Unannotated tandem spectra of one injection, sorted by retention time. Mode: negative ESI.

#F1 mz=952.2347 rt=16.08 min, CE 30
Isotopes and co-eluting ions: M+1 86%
56.898 = 11, 61.988 = 14, 65.979 = 13, 83.866 = 13, 91.022 = 100, 100.038 = 12, 149.011 = 17, 165.041 = 70, 223.028 = 33

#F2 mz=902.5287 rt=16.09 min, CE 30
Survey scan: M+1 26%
51.970 = 6, 78.959 = 55, 96.960 = 47, 96.969 = 100, 172.163 = 8, 303.233 = 42, 305.961 = 8, 320.975 = 8, 331.265 = 17, 762.335 = 10

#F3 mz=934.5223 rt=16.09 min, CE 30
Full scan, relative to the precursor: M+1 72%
128.035 = 20, 128.960 = 100, 255.233 = 23, 274.219 = 19, 374.226 = 21, 461.037 = 21, 655.335 = 22, 790.531 = 22

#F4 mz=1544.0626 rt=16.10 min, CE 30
70.167 = 3, 88.067 = 3, 91.805 = 8, 115.388 = 4, 207.065 = 3, 279.233 = 100, 305.039 = 3, 382.393 = 4, 498.884 = 5, 546.490 = 4, 661.301 = 4, 730.923 = 5, 738.509 = 8, 1091.979 = 4, 1416.750 = 5, 1455.453 = 5, 1518.055 = 5

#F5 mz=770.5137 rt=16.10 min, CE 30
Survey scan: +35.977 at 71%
60.081 = 8, 78.959 = 13, 96.091 = 10, 140.011 = 11, 200.930 = 11, 242.770 = 10, 283.243 = 40, 305.250 = 21, 327.232 = 100, 336.860 = 16, 460.280 = 40, 770.508 = 50

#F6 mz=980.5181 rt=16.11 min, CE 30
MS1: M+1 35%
63.069 = 5, 139.051 = 6, 146.961 = 98, 174.956 = 100, 448.998 = 7

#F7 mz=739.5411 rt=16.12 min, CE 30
78.959 = 4, 140.012 = 5, 152.996 = 3, 196.038 = 3, 241.217 = 9, 279.233 = 100, 280.236 = 72, 287.286 = 13, 288.292 = 12, 477.282 = 2

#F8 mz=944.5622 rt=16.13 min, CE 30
54.001 = 3, 56.683 = 4, 59.259 = 4, 66.014 = 4, 67.255 = 4, 86.536 = 4, 91.804 = 5, 91.809 = 23, 93.812 = 5, 112.986 = 100, 119.697 = 5, 150.773 = 5, 201.702 = 5, 201.747 = 5, 270.414 = 5

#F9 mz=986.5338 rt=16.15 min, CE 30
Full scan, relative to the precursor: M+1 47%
52.579 = 6, 54.618 = 6, 57.256 = 6, 60.483 = 7, 71.620 = 6, 78.337 = 7, 87.145 = 8, 88.637 = 7, 111.974 = 7, 112.986 = 100, 141.427 = 7, 287.673 = 8, 707.930 = 11

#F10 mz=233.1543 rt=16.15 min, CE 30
57.034 = 4, 72.993 = 3, 83.050 = 3, 100.926 = 6, 157.142 = 3, 185.798 = 3, 206.240 = 3, 233.155 = 100

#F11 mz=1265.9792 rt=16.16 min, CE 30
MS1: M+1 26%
56.960 = 67, 86.044 = 81, 108.912 = 72, 114.073 = 72, 120.988 = 99, 159.171 = 97, 239.892 = 83, 350.910 = 90, 358.795 = 82, 388.675 = 75, 496.122 = 86, 838.450 = 100, 1112.735 = 96

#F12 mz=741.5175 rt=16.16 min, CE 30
78.959 = 5, 152.996 = 13, 171.006 = 3, 241.217 = 42, 242.221 = 21, 279.233 = 11, 280.237 = 20, 281.239 = 10, 282.244 = 3, 288.293 = 100, 289.296 = 70

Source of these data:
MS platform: Thermo Q Exactive Orbitrap
Study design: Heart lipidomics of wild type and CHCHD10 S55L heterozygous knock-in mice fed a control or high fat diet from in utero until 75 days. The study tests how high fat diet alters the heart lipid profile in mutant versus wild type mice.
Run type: pooled QC
Method: negative mode
Sample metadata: chromatography: Reversed phase; Imtakt Cadenza CD-C18 (150 x 2.1mm, 3um); genotype: CHCHD10 S55L Het; treatment: High Fat Diet
Study: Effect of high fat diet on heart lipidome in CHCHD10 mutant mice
